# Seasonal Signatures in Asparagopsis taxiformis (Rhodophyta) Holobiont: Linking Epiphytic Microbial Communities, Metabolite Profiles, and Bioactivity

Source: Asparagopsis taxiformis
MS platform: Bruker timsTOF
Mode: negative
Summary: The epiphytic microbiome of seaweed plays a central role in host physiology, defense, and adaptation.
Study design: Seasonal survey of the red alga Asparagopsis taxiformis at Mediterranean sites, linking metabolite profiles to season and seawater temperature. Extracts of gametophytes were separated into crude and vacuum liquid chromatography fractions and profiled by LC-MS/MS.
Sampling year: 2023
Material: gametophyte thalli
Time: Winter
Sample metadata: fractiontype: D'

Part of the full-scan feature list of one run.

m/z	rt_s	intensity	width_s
821.5427	662	8.3e4	9
835.5586	662	6.9e4	9
811.5142	662	2.3e4	11
705.4748	662	7.8e3	13
719.4902	662	6.8e3	11
723.4556	662	4.6e3	69
687.5795	664	1.3e5	66
773.5426	664	4.4e4	12
787.5585	664	3.3e4	14
365.1648	664	1.6e4	67
655.4582	664	1.4e4	41
648.3123	664	1.3e4	11
763.5135	664	1.3e4	15
668.3193	664	9.8e3	11
726.6263	664	8.3e3	36
662.3283	664	7.9e3	9
547.4228	664	6.6e3	81
681.5505	664	6.4e3	41
727.5378	664	5.9e3	14
127.0014	664	4.1e3	55
677.5506	666	8.2e4	40
679.5493	666	4.2e4	40
579.3584	666	3.2e4	71
715.6103	666	7.9e3	63
822.6502	666	6.2e3	38
823.6462	666	5.7e3	40
553.3632	666	4.8e3	46
738.5093	666	4.5e3	24
727.5931	666	4.2e3	9
311.2965	667	9.8e4	7
850.5065	667	4.6e3	40
998.4010	667	4.4e3	21
1008.4300	667	4.3e3	18
564.3448	669	4.5e3	5
711.4232	669	3.6e3	5
962.4237	669	3.5e3	18
337.3121	670	2.2e4	8
419.1518	670	4.2e3	39
633.4749	670	3.9e3	9
434.3094	672	1.6e4	6
575.4324	674	4.4e3	9
460.3436	678	2.3e4	6
282.2809	682	2.3e4	10
386.3435	682	5.7e3	10
672.2736	682	5.0e3	10
686.3093	683	1.5e5	11
700.3251	683	4.9e4	11
676.2797	683	1.1e4	12
445.3692	689	4.5e3	10
491.3747	689	4.2e3	7
505.3899	689	3.5e3	8
154.9477	696	4.5e3	40
236.9165	699	3.4e4	15
238.9127	699	1.8e4	14
318.8854	701	5.5e3	8
376.8568	701	4.5e3	11
240.9086	701	4.5e3	12
178.9453	702	6.2e3	13
237.9162	702	6.1e3	13
134.8949	702	3.9e3	24
176.9498	705	4.0e3	18
286.8914	712	4.4e3	20
246.8987	714	6.2e3	17
352.8634	715	6.3e3	21
392.8563	715	4.7e3	21
118.9519	716	6.2e3	20
416.8430	721	6.3e3	42
206.9505	727	1.5e4	48
310.8785	727	4.2e3	50
367.8837	729	1.2e4	28
824.7265	729	7.3e3	27
559.8169	729	4.9e3	22
347.8875	730	1.4e4	25
718.7628	730	6.5e3	25
632.7955	730	5.7e3	21
334.8971	731	3.5e4	40
228.9324	731	2.4e4	49
665.7815	731	5.5e3	23
384.8773	731	4.7e3	34
640.7831	731	4.3e3	27
355.8747	731	3.5e3	29
144.9757	732	2.3e4	45
612.7988	732	1.5e4	26
579.8132	732	6.6e3	22
375.8712	732	5.2e3	26
117.9288	732	4.6e3	47
294.9046	733	2.7e4	41
506.8336	733	1.3e4	31
546.8264	733	5.4e3	34
162.9604	733	4.1e3	52
400.8691	734	4.4e4	32
116.9287	734	3.7e4	52
440.8615	734	1.8e4	33
100.9859	734	1.7e4	44
312.9151	734	1.2e4	42
685.7781	734	3.9e3	22
350.8711	735	5.1e3	50
408.8565	735	4.6e3	32
456.8358	735	4.2e3	41
188.9397	736	3.5e4	59
122.9678	736	9.4e3	53
376.9074	736	4.1e3	41
194.9063	737	1.3e4	79
417.8619	737	4.2e3	36
140.9784	738	3.8e3	49
434.8552	738	3.8e3	56
217.0037	802	3.6e3	49
141.0172	805	4.6e3	125
394.8519	812	4.6e3	58
328.8807	817	5.1e3	53
400.8687	820	1.2e4	38
144.9651	820	4.0e3	15
299.0449	820	3.6e3	11
239.0782	823	3.3e4	8
261.0601	823	6.9e3	10
221.0675	823	6.5e3	8
301.0524	823	4.9e3	8
293.1764	824	6.6e4	6
236.1058	824	1.8e4	6
315.1584	824	5.5e3	5
221.1547	826	1.1e4	6
220.1473	826	7.6e3	7
222.9154	827	5.6e3	58
440.8611	828	5.1e3	39
310.8783	828	3.7e3	46
140.9783	829	4.2e3	44
122.9678	831	9.3e3	48
244.9064	831	3.7e3	44
277.1848	834	1.0e4	6
235.1220	836	1.6e4	5
221.1550	836	9.3e3	5
292.1926	836	6.9e3	5
265.1482	836	4.2e3	4
291.2005	839	6.6e3	7
311.1694	840	3.9e3	6
305.2163	843	3.7e3	8
325.1852	845	4.1e3	6
305.1979	862	1.8e4	35
389.3099	863	9.9e3	32
365.1645	863	8.6e3	32
718.3156	865	6.2e3	34
329.2888	866	1.8e4	40
473.3858	866	1.1e4	30
467.2872	866	4.9e3	31
533.4069	867	4.5e3	31
443.2429	868	8.7e3	27
306.1999	868	4.1e3	36
407.2659	869	2.5e4	36
330.2914	869	4.9e3	39
509.3623	870	6.8e3	27
474.3884	871	4.2e3	29
205.1601	879	4.0e4	8
227.2021	885	1.6e4	6
